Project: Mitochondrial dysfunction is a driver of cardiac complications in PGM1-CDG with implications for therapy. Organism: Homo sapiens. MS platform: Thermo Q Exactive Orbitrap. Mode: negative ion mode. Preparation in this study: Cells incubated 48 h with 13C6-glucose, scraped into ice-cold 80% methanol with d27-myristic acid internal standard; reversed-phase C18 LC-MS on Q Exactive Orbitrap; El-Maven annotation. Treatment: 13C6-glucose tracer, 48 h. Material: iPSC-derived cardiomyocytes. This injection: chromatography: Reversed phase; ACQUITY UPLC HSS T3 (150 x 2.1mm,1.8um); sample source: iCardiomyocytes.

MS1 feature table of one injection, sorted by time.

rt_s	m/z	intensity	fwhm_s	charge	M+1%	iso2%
1026	168.103	7.6e5	50	-	-	-
1028	119.035	4.4e6	5	-	-	-
1029	133.014	5.3e6	22	-	-	-
1029	132.924	3.5e6	4	-	-	-
1032	130.944	1.3e7	9	-	-	-
1032	132.924	3.6e6	5	-	-	-
1032	141.017	1.1e7	10	-	-	-
1033	100.934	5.9e6	10	-	-	-
1036	99.926	2.1e6	3	-	-	-
1038	99.926	2.1e6	4	-	-	-
1040	141.017	1.1e7	9	-	-	-
1041	116.921	3.4e6	19	-	-	-
1041	143.108	2.9e6	74	1	8	-
1041	116.929	1.6e7	2	-	-	-
1043	100.934	6.2e6	9	-	-	-
1043	119.035	5.1e6	4	-	-	-
1043	141.017	1.1e7	5	-	-	-
1045	145.087	9.7e6	3	-	-	-
1047	119.035	4.7e6	6	-	-	-
1049	87.045	1.6e7	2	-	-	-
1050	145.087	1.3e7	6	1	9	1
1051	133.014	4.9e6	5	-	-	-
1051	132.924	3.6e6	10	-	-	-
1052	87.045	1.6e7	3	-	-	-
1055	170.082	3.7e6	6	-	-	-
1056	130.944	1.4e7	35	-	-	-
1056	145.087	1.1e7	5	-	-	-
1056	141.017	1.1e7	9	-	-	-
1056	100.934	5.9e6	5	-	-	-
1056	133.014	5.4e6	18	-	-	-
1056	116.921	3.4e6	61	-	-	-
1056	144.067	3.1e6	35	1	7	-
1056	165.019	2.1e6	23	-	-	-
1056	289.067	7.3e5	19	1	14	-
1056	119.035	5.5e6	6	-	-	-
1056	481.978	5.7e5	26	-	-	-
1057	286.129	1.5e6	45	1	15	-
1058	170.082	5.8e6	4	-	-	-
1059	141.017	9.8e6	2	-	-	-
1060	132.924	3.0e6	2	-	-	-
1062	119.035	5.1e6	7	-	-	-
1063	403.008	2.5e6	13	1	8	3
1063	607.175	5.4e5	8	1	21	-
1063	401.060	4.8e5	16	-	-	-
1064	191.020	6.1e6	22	-	-	-
1064	325.065	2.8e6	20	-	-	-
1064	285.072	2.7e6	19	1	12	-
1064	629.156	4.3e5	11	1	24	-
1067	132.924	3.8e6	8	-	-	-
1067	119.035	4.4e6	3	-	-	-
1069	141.017	1.0e7	5	-	-	-
1072	130.944	1.3e7	11	-	-	-
1072	133.014	5.2e6	4	-	-	-
1072	132.924	3.3e6	8	-	-	-
1072	141.017	1.1e7	6	-	-	-
1073	167.035	7.9e6	9	-	-	-
1073	170.082	7.8e6	15	-	-	-
1074	157.051	2.8e6	28	1	7	-
1074	113.061	8.1e5	32	-	-	-
1075	167.035	8.3e6	2	1	9	1
1076	482.962	1.6e6	27	1	12	-
1077	170.082	9.4e6	20	1	9	-
1080	212.075	1.6e7	13	-	-	-
1084	133.014	5.2e6	13	-	-	-
1084	119.035	5.2e6	9	-	-	-
1084	175.098	5.1e6	37	1	9	-
1084	132.924	3.7e6	9	-	-	-
1084	142.124	1.5e6	172	-	-	-
1084	211.059	5.4e5	23	-	-	-
1084	87.046	4.3e5	2	-	-	-
1088	130.944	1.3e7	11	-	-	-
1088	100.934	6.0e6	32	-	-	-
1088	119.035	5.7e6	5	-	-	-
1088	133.014	5.5e6	2	-	-	-
1088	167.035	4.6e6	9	-	-	-
1088	156.103	4.1e6	276	-	-	-
1088	94.030	2.3e6	581	-	-	-
1088	128.108	7.0e5	28	-	-	-
1090	130.944	1.2e7	4	-	-	-
1091	159.066	1.6e6	41	-	-	-
1091	274.166	1.5e6	50	-	-	-
1094	212.075	1.5e7	11	-	-	-
1094	132.924	3.4e6	6	-	-	-
1094	286.166	8.0e5	60	-	-	-
1095	119.035	4.9e6	4	-	-	-
1096	116.929	1.6e7	7	-	-	-
1096	133.014	5.2e6	11	-	-	-
1096	103.040	4.4e6	70	-	-	-
1098	506.993	7.5e5	29	-	-	-
1098	119.035	5.1e6	3	-	-	-
1099	303.192	5.2e5	50	-	-	-
1100	116.929	1.5e7	3	-	-	-
1101	141.017	1.5e7	4	-	-	-
1101	119.035	5.1e6	4	-	-	-
1101	132.924	3.4e6	4	-	-	-
1103	505.989	7.2e6	27	-	-	-
1103	527.971	1.1e6	29	-	-	-
1104	154.124	5.2e5	37	-	-	-
1104	130.944	1.3e7	22	-	-	-
1104	119.035	4.9e6	4	-	-	-
